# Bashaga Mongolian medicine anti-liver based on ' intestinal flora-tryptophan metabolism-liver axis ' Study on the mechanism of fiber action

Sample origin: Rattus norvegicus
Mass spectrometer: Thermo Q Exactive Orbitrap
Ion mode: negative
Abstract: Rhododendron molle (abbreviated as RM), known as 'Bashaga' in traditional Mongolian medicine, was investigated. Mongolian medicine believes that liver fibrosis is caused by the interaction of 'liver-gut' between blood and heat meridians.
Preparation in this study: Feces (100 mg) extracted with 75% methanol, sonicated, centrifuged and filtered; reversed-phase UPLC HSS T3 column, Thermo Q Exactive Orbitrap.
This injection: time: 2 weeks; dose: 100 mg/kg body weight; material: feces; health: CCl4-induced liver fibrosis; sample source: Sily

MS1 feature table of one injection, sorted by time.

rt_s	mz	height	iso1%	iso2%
72	298.883	4.8e5	-	-
72	293.944	4.1e5	-	-
72	322.917	4.1e5	-	-
72	131.983	3.8e5	-	-
72	270.943	3.8e5	-	-
72	234.935	3.4e5	-	-
72	164.963	3.3e5	-	-
72	476.920	3.2e5	-	-
72	375.934	2.9e5	-	-
72	148.968	2.7e5	-	-
72	321.898	2.6e5	-	-
72	316.894	2.4e5	-	-
72	216.968	2.3e5	-	-
72	503.867	2.3e5	-	-
72	344.889	2.2e5	-	-
72	278.915	2.2e5	-	-
72	458.869	2.1e5	-	-
72	428.840	2.0e5	-	-
72	147.973	2.0e5	-	-
72	131.978	2.0e5	-	-
72	299.884	1.9e5	-	-
72	310.933	1.8e5	-	-
72	292.930	1.8e5	-	-
72	414.861	1.5e5	-	-
72	165.939	1.5e5	-	-
72	361.891	1.4e5	-	-
72	266.925	1.4e5	-	-
72	700.884	1.4e5	-	-
72	434.866	1.3e5	-	-
72	228.969	1.3e5	-	-
72	256.964	1.3e5	-	-
72	293.904	1.3e5	-	-
72	300.881	1.2e5	-	-
72	286.921	1.2e5	-	-
72	200.973	1.1e5	-	-
72	413.864	1.1e5	-	-
72	251.925	9.2e4	-	-
72	300.953	9.0e4	-	-
72	231.916	8.7e4	-	-
72	315.872	8.5e4	-	-
72	308.905	7.4e4	-	-
72	156.907	7.3e4	-	-
72	102.987	4.0e4	-	-
72	542.821	3.8e4	-	-
72	153.899	3.8e4	-	-
74	304.908	5.0e5	18	34
74	148.949	3.0e5	-	-
74	164.934	1.6e5	-	-
74	186.973	1.1e5	-	-
74	232.923	8.0e4	-	-
74	142.982	7.1e4	-	-
74	178.948	6.8e4	-	-
76	100.932	4.7e5	-	-
76	225.897	4.2e5	-	-
76	129.935	4.0e5	-	-
76	197.902	3.9e5	-	-
76	356.922	2.9e5	-	-
76	123.901	2.4e5	-	-
76	145.930	2.2e5	-	-
76	113.925	2.0e5	-	-
76	245.063	1.5e5	-	-
76	117.918	1.3e5	-	-
76	158.971	9.9e4	-	-
76	133.922	9.5e4	-	-
76	118.965	8.5e4	-	-
76	188.988	4.9e4	-	-
76	247.911	4.9e4	-	-
78	328.898	5.1e5	-	-
78	427.853	4.8e5	-	-
78	411.879	4.7e5	-	-
78	412.861	4.7e5	-	-
78	478.850	4.3e5	-	-
78	508.869	3.4e5	-	-
78	462.876	3.3e5	-	-
78	343.891	3.2e5	-	-
78	362.941	3.1e5	-	-
78	327.917	3.0e5	-	-
78	258.917	2.6e5	-	-
78	259.930	2.4e5	-	-
78	426.905	2.3e5	-	-
78	456.859	2.1e5	-	-
78	145.097	2.0e5	-	-
78	395.905	1.9e5	-	-
78	366.868	1.7e5	-	-
78	443.829	1.7e5	-	-
78	213.085	1.6e5	-	-
78	492.895	1.5e5	-	-
78	413.877	1.4e5	-	-
78	382.842	1.2e5	-	-
78	216.938	1.0e5	-	-
78	472.831	1.0e5	-	-
78	359.868	7.1e4	-	-
78	384.860	5.4e4	-	-
78	433.874	5.4e4	-	-
81	190.928	5.1e5	-	-
81	180.972	4.2e5	-	-
81	248.960	3.0e5	-	-
81	230.027	1.4e5	-	-
81	429.852	1.3e5	-	-
81	200.889	1.2e5	-	-
81	192.928	1.1e5	-	-
81	266.932	7.5e4	-	-
81	345.889	7.4e4	-	-
81	444.814	5.5e4	-	-
81	198.936	4.9e4	-	-
83	154.061	1.3e5	-	-
83	184.915	7.5e4	-	-
85	162.939	3.0e5	-	-
85	183.912	1.4e5	-	-
85	291.156	1.3e5	-	-
85	239.903	1.3e5	-	-
85	172.957	9.7e4	-	-
85	217.880	8.2e4	-	-
85	217.119	3.9e4	-	-
87	119.946	2.5e5	-	-
87	134.864	2.5e5	-	-
87	135.920	1.7e5	-	-
87	175.072	1.6e5	-	-
87	307.151	1.1e5	-	-
87	209.140	1.1e5	-	-
87	145.061	1.1e5	-	-
87	180.899	9.7e4	-	-
87	327.096	8.7e4	-	-
87	181.897	8.5e4	-	-
87	325.107	7.0e4	-	-
87	282.017	4.8e4	-	-
89	168.027	5.1e5	-	-
89	124.006	4.9e5	-	-
89	289.140	4.6e5	12	-
89	231.023	4.3e5	-	-
89	219.845	4.0e5	-	-
89	241.011	2.8e5	-	-
89	259.816	2.7e5	-	-
89	221.842	2.6e5	-	-
89	184.001	2.5e5	-	-
89	317.146	2.4e5	-	-
89	355.118	2.0e5	-	-
89	390.152	1.9e5	-	-
89	154.017	1.5e5	-	-
89	242.915	1.3e5	-	-
89	227.114	9.5e4	-	-
89	126.880	8.8e4	-	-
89	307.115	7.7e4	-	-
89	272.974	7.7e4	-	-
89	164.926	7.7e4	-	-
89	342.096	6.0e4	-	-
89	202.082	5.8e4	-	-
89	208.028	4.4e4	-	-
89	464.188	4.2e4	-	-
89	156.894	4.0e4	-	-
91	303.921	5.1e5	-	-
91	204.004	5.0e5	-	-
91	424.031	4.6e5	-	-
91	122.893	4.4e5	-	-
91	135.894	4.4e5	-	-
91	102.055	4.3e5	-	-
91	125.872	4.1e5	-	-
91	272.908	4.0e5	-	-
91	127.869	3.7e5	-	-
91	331.055	3.5e5	-	-
91	333.963	3.5e5	-	-
91	334.125	3.4e5	-	-
91	232.046	3.2e5	-	-
91	305.918	3.0e5	-	-
91	315.081	2.7e5	-	-
91	243.027	2.6e5	-	-
91	157.862	2.6e5	-	-
91	256.049	2.5e5	-	-
91	196.028	2.4e5	-	-
91	132.899	2.3e5	-	-
91	203.991	2.2e5	-	-
91	158.846	2.2e5	-	-
91	237.942	2.2e5	-	-
91	179.841	2.1e5	-	-
91	381.108	2.1e5	-	-
91	206.001	1.9e5	-	-
91	306.999	1.8e5	-	-
91	219.969	1.8e5	-	-
91	239.938	1.7e5	-	-
91	241.793	1.7e5	-	-
91	253.056	1.7e5	-	-
91	137.891	1.6e5	-	-
91	190.943	1.5e5	-	-
91	331.045	1.5e5	-	-
91	325.000	1.5e5	-	-
91	253.013	1.5e5	-	-
91	227.960	1.5e5	-	-
91	275.054	1.4e5	-	-
91	236.034	1.4e5	-	-
91	234.044	1.3e5	-	-
91	272.008	1.3e5	-	-
91	201.980	1.3e5	-	-
91	124.890	1.3e5	-	-
91	245.033	1.2e5	-	-
91	217.048	1.2e5	-	-
91	157.061	1.1e5	-	-
91	260.125	1.1e5	-	-
91	313.974	1.1e5	-	-
91	321.130	1.1e5	-	-
91	315.980	1.0e5	-	-
91	261.073	1.0e5	-	-
91	333.060	9.9e4	-	-
91	231.011	9.6e4	-	-
91	168.032	8.9e4	-	-
91	243.790	8.8e4	-	-
91	400.147	8.8e4	-	-
91	269.941	8.5e4	-	-
91	211.001	8.4e4	-	-
91	154.026	8.3e4	-	-
91	199.072	8.3e4	-	-
91	297.969	8.2e4	-	-
91	180.033	8.2e4	-	-
91	219.931	7.8e4	-	-
91	274.141	7.5e4	-	-
91	321.087	7.3e4	-	-
91	285.963	6.4e4	-	-
91	178.883	6.3e4	-	-
91	299.996	6.3e4	-	-
91	313.950	6.0e4	-	-
91	286.060	5.9e4	-	-
93	270.959	3.2e5	-	-
93	212.013	2.9e5	-	-
93	346.010	2.5e5	30	-
93	210.064	2.1e5	-	-
93	259.013	2.1e5	-	-
93	168.980	2.1e5	-	-
93	267.944	2.0e5	-	-
93	394.021	2.0e5	-	-
93	324.093	1.9e5	-	-
93	240.018	1.9e5	-	-
93	141.867	1.9e5	-	-
93	272.062	1.8e5	-	-
93	182.012	1.8e5	-	-
93	237.938	1.7e5	-	-
93	288.953	1.6e5	-	-
93	209.066	1.6e5	-	-
93	299.961	1.5e5	-	-
93	237.061	1.5e5	-	-
93	234.934	1.5e5	-	-
93	150.970	1.5e5	-	-
93	167.996	1.4e5	-	-
93	273.145	1.3e5	-	-
93	362.157	1.3e5	-	-
93	375.060	1.3e5	-	-
93	217.931	1.3e5	-	-
93	225.061	1.3e5	-	-
93	143.034	1.3e5	-	-
93	280.104	1.3e5	-	-
93	188.002	1.3e5	-	-
93	204.087	1.3e5	-	-
93	243.062	1.3e5	-	-
93	181.071	1.2e5	-	-
93	215.023	1.2e5	-	-
93	446.177	1.2e5	-	-
93	439.080	1.2e5	-	-
93	123.901	1.2e5	-	-
93	194.905	1.1e5	-	-
93	189.857	1.1e5	-	-
93	246.988	1.1e5	-	-
93	242.051	1.0e5	-	-
93	259.066	9.6e4	-	-
93	255.029	8.7e4	-	-
93	162.076	7.8e4	-	-
93	223.002	7.7e4	-	-
93	175.024	6.0e4	-	-
93	291.120	4.4e4	-	-
93	316.893	3.9e4	-	-
96	155.864	5.1e5	-	-
96	182.996	4.2e5	-	-
96	199.027	4.0e5	-	-
96	113.023	3.2e5	-	-
96	248.970	3.1e5	-	-
96	178.071	3.0e5	-	-
96	221.077	2.6e5	-	-
96	210.007	2.5e5	-	-
96	187.860	1.9e5	-	-
96	364.010	1.9e5	-	-
96	303.952	1.8e5	-	-
96	195.007	1.5e5	-	-
96	343.124	1.3e5	-	-
96	274.013	1.3e5	-	-
96	152.995	1.0e5	-	-
96	286.954	9.4e4	-	-
96	210.991	9.4e4	-	-
96	347.075	9.3e4	-	-
96	229.998	9.3e4	-	-
96	209.023	9.1e4	-	-
96	379.020	9.0e4	-	-
96	316.071	8.4e4	-	-
96	151.060	8.1e4	-	-
96	258.978	8.0e4	-	-
96	379.101	8.0e4	-	-
96	267.029	7.7e4	-	-
96	305.135	7.3e4	-	-
96	270.065	7.3e4	-	-
96	321.962	6.4e4	-	-
96	257.033	6.2e4	-	-
96	361.072	6.2e4	-	-
96	250.093	6.1e4	-	-
96	723.150	6.0e4	-	-
96	242.034	6.0e4	-	-
96	148.909	5.5e4	-	-
96	186.855	5.0e4	-	-
96	399.046	4.3e4	-	-
96	242.076	4.0e4	-	-
96	206.996	3.6e4	-	-
96	207.831	3.2e4	-	-
98	237.933	4.0e5	-	-
98	195.050	3.2e5	-	-
98	131.034	2.5e5	-	-
98	268.086	1.7e5	-	-
98	277.904	1.6e5	-	-
98	143.864	1.4e5	-	-
98	171.945	1.2e5	-	-
98	349.010	1.1e5	-	-
98	221.023	1.0e5	-	-
98	277.973	8.3e4	-	-
98	333.931	7.5e4	-	-
98	313.881	6.1e4	-	-
98	442.099	6.1e4	-	-
98	618.717	5.7e4	-	-
98	212.023	5.5e4	-	-
98	233.078	5.3e4	-	-
98	187.071	4.9e4	-	-
98	323.978	4.9e4	-	-
98	264.961	4.4e4	-	-
98	426.125	3.7e4	-	-
98	307.915	3.2e4	-	-
98	190.014	2.9e4	-	-
100	309.887	3.0e5	-	-
100	311.884	2.9e5	-	-
100	179.001	1.7e5	-	-
100	239.930	1.4e5	-	-
100	516.204	1.1e5	-	-
100	291.952	1.0e5	-	-
100	293.968	8.4e4	-	-
100	183.878	7.9e4	-	-
100	126.904	7.9e4	-	-
100	255.018	7.8e4	-	-
100	285.028	6.8e4	-	-
100	201.956	4.1e4	-	-
100	116.931	4.0e4	-	-
100	352.010	3.9e4	-	-
102	101.023	4.0e5	-	-
102	380.924	3.5e5	-	-
102	247.962	3.4e5	-	-
102	344.947	3.1e5	-	-
102	382.921	3.1e5	-	-
102	173.056	2.8e5	-	-
102	169.017	2.1e5	-	-
102	346.944	1.9e5	-	-
102	237.018	1.9e5	-	-
102	284.947	1.6e5	-	-
102	132.867	1.6e5	-	-
102	407.096	1.4e5	-	-
102	459.045	1.3e5	-	-
102	484.016	1.2e5	-	-
102	384.918	1.1e5	-	-
102	201.920	1.1e5	-	-
102	308.971	1.0e5	-	-
102	205.028	9.8e4	-	-
102	160.060	9.4e4	-	-
102	441.034	9.2e4	-	-
102	264.072	8.9e4	-	-
102	300.039	8.5e4	-	-
102	264.953	8.3e4	-	-
102	282.029	7.6e4	-	-
102	170.045	7.4e4	-	-
102	349.125	6.6e4	-	-
102	250.998	6.4e4	-	-
102	176.997	6.0e4	-	-
102	322.078	5.8e4	-	-
102	372.141	5.5e4	-	-
102	355.088	5.1e4	-	-
102	222.044	4.5e4	-	-
102	206.012	3.6e4	-	-
104	266.088	4.4e5	-	-
104	387.114	4.3e5	17	-
104	177.040	3.8e5	-	-
104	241.002	3.2e5	-	-
104	221.066	2.0e5	-	-
104	224.023	1.3e5	-	-
104	234.061	1.2e5	-	-
104	362.989	1.2e5	-	-
104	320.008	1.2e5	-	-
104	318.999	1.2e5	-	-
104	207.050	1.1e5	-	-
104	222.991	1.1e5	-	-
104	203.067	9.9e4	-	-
104	284.044	9.4e4	-	-
104	142.050	9.0e4	-	-
104	192.087	8.2e4	-	-
104	315.077	7.7e4	-	-
104	291.077	7.6e4	-	-
104	539.138	7.3e4	-	-
104	263.077	7.0e4	-	-
104	100.039	6.8e4	-	-
104	364.173	5.9e4	-	-
104	204.051	5.7e4	-	-
104	222.007	5.7e4	-	-
